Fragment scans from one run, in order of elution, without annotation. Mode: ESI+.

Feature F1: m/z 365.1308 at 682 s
strong (>30%): 90.976 158.963 365.131
medium (5-30%): 161.015 226.950
weak (<5%): 243.098

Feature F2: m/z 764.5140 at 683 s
strong (>30%): 764.514
medium (5-30%): 226.949 762.486 762.737 762.992
weak (<5%): 158.962 216.921 217.080 218.916 265.956 352.894 354.891 362.919 380.248 409.255 420.880 430.908 496.319 743.731 744.221 749.955 751.498 751.727 751.979 761.490 761.736 762.235 762.396

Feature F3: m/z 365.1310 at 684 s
strong (>30%): 90.975 158.962 365.132
medium (5-30%): 161.017 226.951

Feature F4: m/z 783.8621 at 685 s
strong (>30%): 783.861
medium (5-30%): 226.950 764.179 764.514 780.185 780.258 780.514
weak (<5%): 129.987 158.960 243.939 265.958 751.983 764.852 765.004 765.178 765.255 765.502 765.747 769.259 769.509 779.849 780.004 780.759 780.852 781.006 781.260 781.509 782.244

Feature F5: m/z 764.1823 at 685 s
strong (>30%): 764.181
medium (5-30%): 158.962 216.921 226.949 751.732 762.489
weak (<5%): 218.918 284.989 352.895 354.892 362.918 420.876 422.878 430.902 467.306 716.144 743.469 743.739 743.981 744.479 751.479 751.977 752.231 760.493 761.210 761.506 762.114

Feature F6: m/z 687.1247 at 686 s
strong (>30%): 667.443 667.780 668.115 687.125
medium (5-30%): 226.948 668.444 668.779 685.428
weak (<5%): 158.964 216.920 218.919 265.955 389.248 666.766 667.112 667.606 667.675 668.728 669.113 670.941 671.180 671.436 671.937 684.427 684.687 684.956 685.332

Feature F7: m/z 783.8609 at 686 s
strong (>30%): 783.859
medium (5-30%): 226.950 764.509 780.183 780.263 780.515
weak (<5%): 90.976 265.959 362.922 764.178 764.842 764.999 765.174 765.255 765.503 769.001 769.250 769.497 779.849 780.012 780.763 780.852 781.012 781.178 781.264 781.504 781.755 781.817

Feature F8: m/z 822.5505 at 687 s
strong (>30%): 822.554
medium (5-30%): 226.949
weak (<5%): 158.963 216.919 265.955 430.905 438.280 554.348 779.844 780.180 796.513 798.200 798.539 798.884 799.203 802.034 802.260 802.523 802.771 818.865 819.530 820.268 820.523 820.880 821.015

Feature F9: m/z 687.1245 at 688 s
strong (>30%): 667.778 687.123
medium (5-30%): 667.441 668.113 668.449
weak (<5%): 90.974 158.967 216.920 226.949 265.956 447.283 496.313 667.106 667.547 668.779 669.107 671.177 671.431 671.926 684.454 684.625 684.837 684.949 685.202 685.428

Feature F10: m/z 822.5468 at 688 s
strong (>30%): 822.553
medium (5-30%): 226.948
weak (<5%): 90.975 129.987 158.962 216.921 265.960 352.887 380.238 389.242 447.284 525.336 779.851 783.520 783.865 784.189 787.007 791.507 798.203 798.533 798.868 799.199 802.271 803.021 818.863 819.192 820.774 821.026

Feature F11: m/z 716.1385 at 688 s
strong (>30%): 226.949 667.779 716.139
medium (5-30%): 90.974 158.963 242.921 243.935 265.962 399.197 651.513 667.441 668.111 668.446 696.472 696.954 699.706 699.956 700.708 705.644 713.365 714.462
weak (<5%): 695.960

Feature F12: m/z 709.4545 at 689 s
strong (>30%): 686.788 687.121 687.456 687.790 707.472 707.703
medium (5-30%): 158.963 226.947 265.964 365.129 667.445 667.785 668.111 686.102 688.127 693.191 693.444 706.463 706.713 706.819 706.959 707.218
weak (<5%): 686.457 692.946 693.697 696.837 706.130 707.861

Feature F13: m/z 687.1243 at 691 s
strong (>30%): 687.124
medium (5-30%): 667.445
weak (<5%): 158.963 216.920 226.948 265.959 409.255 438.278 467.798 667.778 668.108 668.443 670.926 671.175 671.430 671.678 684.706 684.961 685.197 685.354 685.434

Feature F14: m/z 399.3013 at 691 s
strong (>30%): 399.300
medium (5-30%): 90.975 129.986
weak (<5%): 158.965 197.973

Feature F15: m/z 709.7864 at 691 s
strong (>30%): 686.791 687.122 687.459 687.795
medium (5-30%): 158.963 226.949 365.126 667.431 688.125 706.462 706.712 706.962 707.461 707.706 707.954 708.209
weak (<5%): 265.958 366.131 667.776 686.120 686.441 686.709 687.039 688.479 693.203 693.449 693.699 707.207

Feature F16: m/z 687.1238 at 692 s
strong (>30%): 687.124
weak (<5%): 226.948 409.259 667.440 667.773 668.116 668.444 684.442 685.426

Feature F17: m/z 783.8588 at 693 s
strong (>30%): 783.859
medium (5-30%): 780.181 780.512
weak (<5%): 226.949 265.959 438.281 467.306 496.315 525.345 651.502 764.186 764.515 764.847 765.174 765.242 765.504 769.255 769.503 779.848 779.998 780.252 780.755 780.852 781.005 781.176 781.262 781.505 782.182

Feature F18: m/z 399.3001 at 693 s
strong (>30%): 399.303
medium (5-30%): 129.986
weak (<5%): 90.976 158.962 397.280

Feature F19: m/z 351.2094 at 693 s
strong (>30%): 351.209
medium (5-30%): 90.975 129.986 217.076 333.156 349.192
weak (<5%): 216.920

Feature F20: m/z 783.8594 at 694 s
strong (>30%): 783.858
medium (5-30%): 780.514
weak (<5%): 226.949 243.937 265.958 409.259 467.304 525.343 554.369 764.179 764.503 764.841 765.178 765.505 765.839 768.995 769.254 769.498 779.848 780.008 780.183 780.256 780.750 780.849 781.004 781.510 781.835 782.168

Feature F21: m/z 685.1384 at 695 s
strong (>30%): 226.945 380.238 389.246 409.261 438.280 447.284 667.439 681.939 682.123 682.189 682.447 682.688 682.937
medium (5-30%): 158.960 621.416 679.442 683.187 683.424

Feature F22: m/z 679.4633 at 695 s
strong (>30%): 337.101 365.130
medium (5-30%): 158.962 226.950 233.166 243.093 338.103 351.219 366.134 380.237 380.746 389.241 409.254 438.278 438.782 447.286 467.304 496.324 659.927 660.170 660.428 676.773 677.105 677.440 677.695 677.950
weak (<5%): 186.122 677.774

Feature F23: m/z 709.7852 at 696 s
strong (>30%): 686.790 687.122 687.458 687.794
medium (5-30%): 365.130 688.129 706.461 706.712 707.462 707.703 707.956 708.203
weak (<5%): 216.919 226.948 265.960 366.137 686.111 687.363 688.462 693.195 693.642 696.695 696.945 706.133 706.960 707.151 707.209 707.810

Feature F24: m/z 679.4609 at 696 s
strong (>30%): 337.098 365.129 366.133
medium (5-30%): 90.976 175.128 205.076 216.919 226.947 265.956 338.100 351.216 380.238 389.247 409.258 409.756 438.281 438.783 447.282 467.294 467.805 496.326 659.925 660.167 663.433 677.443 677.695 677.947 679.452

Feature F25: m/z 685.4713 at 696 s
strong (>30%): 226.949 409.259 438.279 447.282 496.322 505.329 621.407 671.177 679.448 681.933 682.192 682.443 682.692 682.938

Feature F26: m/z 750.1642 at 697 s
strong (>30%): 750.160
medium (5-30%): 226.949 409.260 686.780 701.799 729.466 729.702 729.961 730.224 730.484 732.478 732.976 746.989 747.234 747.481 747.734 747.985 748.242
weak (<5%): 90.975 205.079 270.971 345.234 362.917 732.735 733.485 733.728 735.745

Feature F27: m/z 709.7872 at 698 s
strong (>30%): 686.790 687.123 687.458 687.793
medium (5-30%): 688.127 706.469 707.462 707.705 707.955 708.205
weak (<5%): 158.961 226.948 365.128 366.134 686.118 686.466 687.282 687.347 687.638 688.468 696.448 696.698 696.944 706.133 706.717 706.805 706.965 707.211

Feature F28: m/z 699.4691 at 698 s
strong (>30%): 226.948
medium (5-30%): 90.975 158.962 362.919 380.239 389.242 409.261 447.284 467.301 505.327 563.365 621.404 679.436 680.448 695.955 696.123 696.449 696.692 696.787 696.950 697.195 697.444
weak (<5%): 186.123 430.902 525.341 554.362 685.443 696.218

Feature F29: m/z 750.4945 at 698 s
strong (>30%): 747.487 750.497
medium (5-30%): 158.960 205.077 226.947 265.961 270.975 686.784 687.130 732.478 732.724 732.978 736.479 746.991 747.241 747.738 747.984 748.500
weak (<5%): 90.975 216.916 273.025 293.998 352.891 687.806 730.140 730.227 736.224 748.876

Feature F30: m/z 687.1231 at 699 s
strong (>30%): 687.123
weak (<5%): 685.439

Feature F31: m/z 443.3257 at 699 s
strong (>30%): 443.325
medium (5-30%): 441.313
weak (<5%): 90.975 158.963 175.032 315.091 441.353

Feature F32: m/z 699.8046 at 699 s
strong (>30%): 226.948
medium (5-30%): 90.975 158.962 362.920 389.242 447.282 505.317 621.402 679.444 680.449 685.699 685.951 696.448 696.699 696.945 697.199 697.453
weak (<5%): 117.091 227.951 294.933 313.192 409.262 496.328 685.441 696.134 696.789 697.117 697.703

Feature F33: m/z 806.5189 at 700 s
strong (>30%): 783.521 783.858 784.192 784.529
medium (5-30%): 158.960 226.947 265.957 362.920 784.860 785.198 788.245 788.504 803.212
weak (<5%): 294.936 333.948 401.933 430.904 469.913 783.340 784.115 784.411 788.007 788.750 789.009 791.009 802.871 803.013 803.534

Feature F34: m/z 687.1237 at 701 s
strong (>30%): 687.123
weak (<5%): 685.445

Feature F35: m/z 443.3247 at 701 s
strong (>30%): 443.326
weak (<5%): 129.985 179.065 337.101 441.312

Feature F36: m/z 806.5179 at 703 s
strong (>30%): 226.948 783.522 783.856 784.193 784.530
medium (5-30%): 158.960 265.958 784.860 785.195 788.249 788.758 802.869 803.204 803.538
weak (<5%): 197.970 256.960 294.937 362.921 401.930 430.906 469.920 783.438 784.097 787.991 788.508 791.269 791.758 803.874

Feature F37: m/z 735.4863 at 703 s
strong (>30%): 226.948 686.787 687.124 687.459 732.972 735.486
medium (5-30%): 129.987 158.962 216.921 256.959 265.959 687.789 688.127 699.712 718.464 718.692 718.965 719.215 719.458 721.719 721.966 731.978 732.232 732.472 732.727 733.224 733.485 733.722

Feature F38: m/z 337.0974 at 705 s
strong (>30%): 337.097
medium (5-30%): 335.176

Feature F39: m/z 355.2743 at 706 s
strong (>30%): 355.275
medium (5-30%): 90.976
weak (<5%): 158.962 217.077

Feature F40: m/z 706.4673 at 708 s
strong (>30%): 226.947 686.786 687.122 706.469
medium (5-30%): 158.962 687.455 687.790
weak (<5%): 90.973 161.017 227.948 228.955 265.955 294.932 296.985 362.918 365.129 366.131 430.904 447.289 674.932 685.940 686.701 688.120 688.448 688.700 688.938 689.208

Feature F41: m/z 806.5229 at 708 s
strong (>30%): 226.947 783.524 783.856 784.190 784.525
medium (5-30%): 158.963 265.957 362.918 401.932 784.856 785.198 802.762 802.868 803.200 803.537 803.868
weak (<5%): 90.976 430.900 469.912 784.097 788.249 788.497 791.261 791.509 802.522 803.016 803.288 804.220

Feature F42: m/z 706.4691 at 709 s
strong (>30%): 226.948 706.469
medium (5-30%): 158.961 686.788 687.121 687.453
weak (<5%): 90.975 161.012 227.951 228.951 256.961 265.957 294.932 362.917 365.128 409.265 430.906 447.286 467.302 496.328 686.195 687.787 688.130 688.444 688.694 703.455 703.691

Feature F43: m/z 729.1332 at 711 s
strong (>30%): 706.135 706.470 706.801 707.136
medium (5-30%): 158.961 226.946 685.425 705.799 707.468 707.800 710.708 710.962 711.208 711.459 725.473 725.718
weak (<5%): 216.920 256.958 265.957 687.118 687.464 705.449 705.951 706.357 710.449 725.965 726.208 726.468

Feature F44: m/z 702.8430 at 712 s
strong (>30%): 226.947
medium (5-30%): 90.975 158.962 362.917 430.901 699.448 699.704 699.953 700.201
weak (<5%): 227.950 294.932 313.196 365.133 409.260 438.276 447.286 467.299 496.325 496.823 525.338 685.436 685.685 685.933 688.696 688.952 699.641 700.031 700.452

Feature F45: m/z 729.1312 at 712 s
strong (>30%): 706.132 706.467 706.800 707.135
medium (5-30%): 158.961 226.945 265.958 707.469 710.716 710.958 711.206 725.460
weak (<5%): 120.985 129.984 256.956 686.422 705.795 706.025 706.354 707.232 707.806 710.446 711.453 717.458 725.721 726.154 726.452 727.445

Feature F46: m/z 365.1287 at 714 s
strong (>30%): 90.975 158.962 365.130
medium (5-30%): 161.014 226.948
weak (<5%): 243.096 363.209

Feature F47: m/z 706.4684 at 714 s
strong (>30%): 706.469
medium (5-30%): 226.947
weak (<5%): 90.975 158.962 227.952 294.935 362.918 365.128 467.298 496.320 685.940 686.788 687.123 687.460 688.446 688.695 688.943

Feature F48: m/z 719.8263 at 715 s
strong (>30%): 226.947
medium (5-30%): 117.087 158.961 175.129 243.937 265.954 362.919 380.239 389.244 409.257 429.289 438.784 447.281 496.315 496.817 505.328 563.364 621.398 651.520 679.441 680.448 699.456 699.707 699.949 700.210 700.454 717.452

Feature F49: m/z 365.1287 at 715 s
strong (>30%): 90.975 158.962 365.129
medium (5-30%): 226.947 243.095
weak (<5%): 91.979 363.198

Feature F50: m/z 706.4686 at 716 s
strong (>30%): 706.469
medium (5-30%): 226.948
weak (<5%): 158.962 362.920 365.131 438.277 525.343 686.777 687.119 687.458 688.698

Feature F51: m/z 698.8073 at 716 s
strong (>30%): 226.948
medium (5-30%): 90.974 158.962 294.935 362.920 409.254 430.902 467.303 685.694 695.208 695.465 695.709 695.963 696.444 696.699 696.947 697.199
weak (<5%): 99.082 342.713 380.239 389.249 438.282 438.787 447.281 496.819 679.450 685.940 696.193

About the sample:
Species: Homo sapiens
MS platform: impact
Preparation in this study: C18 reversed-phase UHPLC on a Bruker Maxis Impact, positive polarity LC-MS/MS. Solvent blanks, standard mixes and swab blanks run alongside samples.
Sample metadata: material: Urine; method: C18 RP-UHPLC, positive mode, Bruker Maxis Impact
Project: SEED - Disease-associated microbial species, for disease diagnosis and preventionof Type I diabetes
